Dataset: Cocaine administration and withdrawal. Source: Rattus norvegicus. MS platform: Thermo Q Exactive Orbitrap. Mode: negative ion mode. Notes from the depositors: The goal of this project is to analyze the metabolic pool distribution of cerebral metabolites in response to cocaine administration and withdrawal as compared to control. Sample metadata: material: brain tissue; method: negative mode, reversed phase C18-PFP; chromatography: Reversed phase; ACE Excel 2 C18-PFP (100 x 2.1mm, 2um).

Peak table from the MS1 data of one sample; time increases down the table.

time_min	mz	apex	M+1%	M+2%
1.08	217.1	6.7e3	-	-
1.09	230.1	2.0e4	20	6
1.09	625.1	1.2e4	38	-
1.09	345.2	8.8e3	26	-
1.09	262.2	7.0e3	-	-
1.10	397.1	2.6e4	21	10
1.10	394.1	2.2e4	15	-
1.10	215.1	9.9e3	-	-
1.11	245.1	3.8e4	16	-
1.11	357.1	3.1e4	-	-
1.11	872.9	6.7e3	29	-
1.12	767.0	9.1e3	-	-
1.12	145.0	9.1e3	-	-
1.12	376.1	8.5e3	-	-
1.13	253.0	3.8e4	-	-
1.13	121.0	2.4e4	-	-
1.13	122.0	5.5e4	10	-
1.13	242.0	1.8e4	-	-
1.13	271.0	1.3e4	-	-
1.13	347.1	8.3e3	-	-
1.13	507.1	8.1e3	26	-
1.14	925.2	1.3e4	-	-
1.15	254.1	1.9e4	-	-
1.15	413.2	1.6e4	15	-
1.16	165.0	4.5e4	13	-
1.16	362.1	1.2e4	16	5
1.17	377.2	3.0e4	-	-
1.17	791.4	1.2e4	28	-
1.19	299.1	5.0e4	11	-
1.19	276.1	2.3e4	-	-
1.19	552.9	7.5e3	35	-
1.20	346.1	5.5e4	12	3
1.21	849.0	1.5e4	44	-
1.21	665.1	6.7e3	-	-
1.21	277.1	6.3e3	-	-
1.21	233.1	6.2e3	20	-
1.22	286.1	8.4e3	-	-
1.22	577.3	8.1e3	22	-
1.24	995.9	1.4e4	41	14
1.24	168.0	5.6e4	13	8
